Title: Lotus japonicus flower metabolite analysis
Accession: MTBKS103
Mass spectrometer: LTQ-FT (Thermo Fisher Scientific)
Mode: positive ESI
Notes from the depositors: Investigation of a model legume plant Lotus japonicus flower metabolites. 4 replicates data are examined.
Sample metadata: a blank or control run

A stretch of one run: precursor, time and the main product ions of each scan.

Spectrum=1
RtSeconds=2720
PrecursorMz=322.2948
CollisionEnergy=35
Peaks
148.9559   297
156.0761   308
190.8611   151
221.1637   136
240.0286   91
249.0986   567
250.2397   125
261.1580   94
262.2709   106
265.1168   97
266.2574   168
267.2461   133
274.9360   521
276.1898   625
277.1175   903
277.8270   168
278.8641   223
279.8890   1000
280.9998   952
282.0803   354
285.1456   248
287.2584   137
299.2549   103
299.9396   104
301.0158   95
303.0295   702
303.9907   142
305.0062   835

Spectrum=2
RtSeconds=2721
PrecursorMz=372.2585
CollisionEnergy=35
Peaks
133.1702   28
177.1126   16
221.0709   12
309.1603   11
327.1904   1000
328.2882   117

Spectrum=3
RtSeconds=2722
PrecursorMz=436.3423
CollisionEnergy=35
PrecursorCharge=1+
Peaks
149.0857   22
278.9915   20
390.9779   1000
392.0526   40
418.1578   11

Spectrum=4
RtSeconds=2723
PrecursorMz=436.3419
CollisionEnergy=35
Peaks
149.1038   33
279.1322   23
390.8821   1000
391.9842   52

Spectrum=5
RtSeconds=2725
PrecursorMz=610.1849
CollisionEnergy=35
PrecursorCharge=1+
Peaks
221.1926   56
249.0869   16
250.9595   19
267.1111   210
268.1038   40
281.0272   96
282.1424   15
284.8461   48
298.8548   16
355.0452   1000
356.0297   271
371.0076   48
372.1172   14
414.9764   20
576.9161   19
577.9144   14
591.1916   22
592.5910   14

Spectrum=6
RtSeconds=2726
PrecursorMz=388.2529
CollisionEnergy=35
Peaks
371.2005   1000
372.2790   136

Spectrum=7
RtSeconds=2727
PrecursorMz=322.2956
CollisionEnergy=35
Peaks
113.1009   47
130.1252   86
149.1563   158
191.0687   188
205.1545   43
209.2027   60
228.9321   53
243.1396   53
249.0938   232
259.2232   57
261.1852   49
263.1628   83
265.3082   85
269.0989   52
275.0434   238
276.2010   337
277.1920   1000
278.1531   146
279.2660   103
279.9583   455
281.0049   239
282.0092   412
286.1866   116
297.7944   90
303.1924   435
304.2616   380
305.1653   260
306.0039   50

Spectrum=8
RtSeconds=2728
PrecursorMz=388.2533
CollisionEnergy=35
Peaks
371.2039   1000
372.2403   130

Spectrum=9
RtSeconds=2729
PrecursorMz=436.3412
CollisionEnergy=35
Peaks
149.0245   28
278.9491   16
390.9756   1000
391.9069   49

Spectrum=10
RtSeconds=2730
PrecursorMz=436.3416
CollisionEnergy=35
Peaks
149.0885   29
260.0989   13
260.8665   12
279.0190   19
390.9805   1000
391.9269   32
418.2039   10

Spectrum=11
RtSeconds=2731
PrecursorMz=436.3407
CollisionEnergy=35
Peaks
149.0670   24
260.7746   15
278.9093   19
390.9771   1000
392.0435   31

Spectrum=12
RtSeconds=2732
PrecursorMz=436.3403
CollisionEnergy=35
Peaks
149.1256   29
279.0660   26
390.9604   1000
392.0050   48

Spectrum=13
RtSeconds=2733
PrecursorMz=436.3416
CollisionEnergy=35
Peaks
149.0896   34
260.9200   12
278.7723   18
390.9408   1000
392.0078   39

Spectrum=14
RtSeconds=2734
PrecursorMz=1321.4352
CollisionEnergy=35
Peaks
553.9680   43
737.8448   28
766.0319   75
855.4037   30
858.1150   78
865.8885   96
866.9520   31
878.0381   139
878.9923   70
966.2423   56
977.9808   337
979.0720   41
980.1709   46
989.7874   217
990.4648   104
992.0930   33
1078.0377   153
1079.1438   155
1090.0100   427
1091.0120   142
1163.6208   25
1189.9827   1000
1190.7802   173
1192.2694   54
1223.4186   42
1267.5088   28
1280.8167   44
1284.0463   34

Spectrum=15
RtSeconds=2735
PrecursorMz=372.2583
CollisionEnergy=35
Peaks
133.1496   35
177.0916   22
239.1644   10
309.2114   12
327.1233   1000
328.2187   149

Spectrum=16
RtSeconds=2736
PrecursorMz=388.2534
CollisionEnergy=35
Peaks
371.2343   1000
372.3523   113

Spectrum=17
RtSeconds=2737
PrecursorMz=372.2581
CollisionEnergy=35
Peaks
133.0500   27
177.0351   16
221.0217   11
309.1012   13
327.1695   1000
328.2735   125
354.1783   11

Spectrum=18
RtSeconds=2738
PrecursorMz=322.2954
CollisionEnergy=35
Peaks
149.1296   316
190.9501   187
192.9409   66
209.1800   61
218.9786   52
220.9510   109
229.0735   71
249.0830   122
250.0518   52
258.9801   98
259.9537   109
261.2586   49
262.9698   96
266.3102   84
274.8718   287
276.1614   355
277.1671   1000
278.1606   112
280.0962   681
281.0342   616
282.1284   492
284.9393   50
287.2721   251
293.7341   92
295.0720   48
303.1851   444
305.2146   325
309.1868   90

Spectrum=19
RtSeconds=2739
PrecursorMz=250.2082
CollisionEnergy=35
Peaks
101.0249   48
114.9892   296
116.0310   17
117.0496   117
133.0334   11
173.0494   1000
174.1056   104
175.0453   58
231.0370   50

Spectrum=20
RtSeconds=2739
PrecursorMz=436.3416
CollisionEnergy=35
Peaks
149.0871   36
260.1449   11
260.8881   13
279.0598   16
390.9577   1000
392.0639   37

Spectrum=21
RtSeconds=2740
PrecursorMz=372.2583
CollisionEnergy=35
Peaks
133.1088   34
177.0248   23
221.1143   16
309.1043   12
327.1661   1000
328.2060   147

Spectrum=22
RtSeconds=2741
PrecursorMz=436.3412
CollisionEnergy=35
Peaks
149.1103   25
279.0161   24
390.9032   1000
392.1012   43

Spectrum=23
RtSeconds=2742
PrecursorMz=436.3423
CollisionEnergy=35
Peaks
149.1206   29
278.9763   21
390.3705   96
391.0149   1000
391.9803   44

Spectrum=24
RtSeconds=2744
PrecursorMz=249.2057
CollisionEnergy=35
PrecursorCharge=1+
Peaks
101.0638   54
115.0003   323
116.0400   21
117.0790   118
133.1036   10
173.0565   1000
174.1182   101
175.0287   78
191.0062   14
231.1443   46

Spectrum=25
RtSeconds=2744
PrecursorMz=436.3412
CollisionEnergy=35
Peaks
149.0271   34
279.0051   12
390.9678   1000
392.0423   58

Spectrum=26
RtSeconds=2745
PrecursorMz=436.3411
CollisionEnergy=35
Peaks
149.0589   28
260.8061   14
278.9839   19
390.9675   1000
392.0033   38

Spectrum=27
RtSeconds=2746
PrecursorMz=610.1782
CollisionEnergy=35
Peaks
221.1620   66
251.0638   26
267.0327   228
268.0079   51
281.0597   112
282.1660   23
284.8859   40
298.6920   12
355.0294   1000
356.0233   285
371.0943   49
371.9358   13
415.0542   28
488.9639   15
576.9601   14
591.0660   30

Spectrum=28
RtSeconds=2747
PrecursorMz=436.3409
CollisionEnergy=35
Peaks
148.9825   27
279.1248   27
390.9552   1000
391.9014   52

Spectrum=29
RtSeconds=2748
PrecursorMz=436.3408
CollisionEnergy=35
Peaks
148.9961   27
260.7173   19
279.0956   17
390.9399   1000
392.0002   38

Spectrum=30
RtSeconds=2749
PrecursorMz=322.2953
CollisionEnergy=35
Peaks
133.1280   71
148.9505   289
155.9520   170
163.1572   86
191.0132   129
232.8543   73
241.1516   67
242.8334   76
249.1419   545
258.8157   104
261.1264   80
263.2999   77
265.1153   129
266.0283   107
269.2982   136
275.1086   286
276.1277   438
277.0851   1000
279.1328   132
280.3191   966
281.2918   354
282.2353   382
287.0628   229
294.9708   108
299.0392   78
303.0996   332
304.2377   355
305.1202   653

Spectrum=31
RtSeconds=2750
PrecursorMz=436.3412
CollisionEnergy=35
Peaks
149.0723   37
260.8355   11
278.8721   21
390.4572   121
391.0628   1000
392.0744   59

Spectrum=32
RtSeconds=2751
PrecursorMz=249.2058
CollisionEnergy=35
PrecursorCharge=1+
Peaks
101.1127   74
114.9816   330
115.9974   23
117.0083   120
133.1626   11
135.0148   12
173.0166   1000
174.0232   86
175.0878   77
191.0841   12
230.9438   52

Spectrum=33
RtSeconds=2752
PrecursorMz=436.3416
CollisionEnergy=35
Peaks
149.1432   29
278.9901   26
288.9763   10
390.9458   1000
392.0771   32

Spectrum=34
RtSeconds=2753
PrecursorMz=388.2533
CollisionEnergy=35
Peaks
371.1649   1000
372.2779   136

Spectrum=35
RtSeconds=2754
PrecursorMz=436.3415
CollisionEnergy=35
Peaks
149.0599   31
260.7170   16
279.0474   19
390.9335   1000
391.9585   42

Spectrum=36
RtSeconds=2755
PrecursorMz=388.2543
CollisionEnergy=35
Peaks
371.1994   1000
372.2563   116

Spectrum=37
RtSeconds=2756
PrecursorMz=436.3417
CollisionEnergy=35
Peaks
149.0681   25
260.0670   12
278.9526   27
390.9258   1000
391.9867   38

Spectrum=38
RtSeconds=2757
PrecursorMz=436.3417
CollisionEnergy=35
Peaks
148.9578   33
279.0224   22
390.9158   1000
392.0550   35

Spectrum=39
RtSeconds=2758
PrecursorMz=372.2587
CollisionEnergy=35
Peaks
133.0479   22
177.0546   20
220.9904   17
239.1497   11
309.1462   14
327.1395   1000
328.1793   148
355.1178   12

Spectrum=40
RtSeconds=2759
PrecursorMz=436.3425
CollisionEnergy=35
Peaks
149.0003   27
278.9396   16
390.9520   1000
392.0601   38

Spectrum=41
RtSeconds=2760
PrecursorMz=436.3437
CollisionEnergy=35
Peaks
149.0660   41
278.9437   19
390.9633   1000
392.0749   45

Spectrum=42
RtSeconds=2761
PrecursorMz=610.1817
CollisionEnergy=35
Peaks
221.1502   38
222.1077   10
250.9442   31
267.0063   222
268.0305   56
281.0803   97
282.2042   18
284.8503   43
285.8364   12
354.9875   1000
356.1006   272
370.9855   43
371.9551   12
415.0253   33
488.9470   16
576.8622   22
591.2836   22

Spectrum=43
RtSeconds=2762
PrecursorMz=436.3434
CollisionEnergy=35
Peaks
149.0526   33
278.9765   28
390.9410   1000
392.0702   35

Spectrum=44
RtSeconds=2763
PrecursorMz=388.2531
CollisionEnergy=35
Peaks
371.1688   1000
372.2260   127

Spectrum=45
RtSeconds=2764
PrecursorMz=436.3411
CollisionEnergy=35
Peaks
149.0300   27
279.0112   20
390.9459   1000
391.9838   30

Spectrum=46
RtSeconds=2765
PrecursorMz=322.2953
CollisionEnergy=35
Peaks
125.0601   58
149.1300   142
157.1522   64
161.1647   71
190.9706   114
201.0369   51
215.1173   61
223.9215   49
225.1691   55
246.1583   63
249.1501   265
250.1277   52
263.1676   64
274.9415   188
276.0187   356
277.0382   1000
278.2402   75
280.1248   385
281.0565   562
282.2465   406
287.1480   162
295.0408   166
299.7299   93
301.1445   79
303.0816   594
303.8885   203
304.9812   473
315.1761   66

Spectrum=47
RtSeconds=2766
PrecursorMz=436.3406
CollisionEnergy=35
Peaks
149.0842   23
259.9028   12
260.8365   15
278.9875   15
390.9294   1000
391.8796   40

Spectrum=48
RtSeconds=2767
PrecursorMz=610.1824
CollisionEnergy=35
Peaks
221.0914   60
222.2065   13
251.0584   27
265.1457   11
266.9903   206
268.0429   42
269.0759   13
281.0655   105
282.1859   24
284.9556   50
286.0292   11
355.0746   1000
356.1448   275
370.9602   56
371.9373   18
415.0022   19
489.0241   12
576.8197   16
577.9243   13
591.2505   29
592.5939   17

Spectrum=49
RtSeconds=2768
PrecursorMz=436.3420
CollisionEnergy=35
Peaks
149.0665   35
260.7234   14
279.0035   16
390.9647   1000
391.9606   42

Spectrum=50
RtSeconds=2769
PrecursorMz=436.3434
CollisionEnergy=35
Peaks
149.0325   38
279.1011   15
390.9435   1000
392.0627   49
418.1858   12

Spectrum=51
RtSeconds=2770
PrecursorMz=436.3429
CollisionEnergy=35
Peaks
149.0993   28
260.8163   11
279.1049   20
390.9737   1000
391.9947   37
418.0712   12
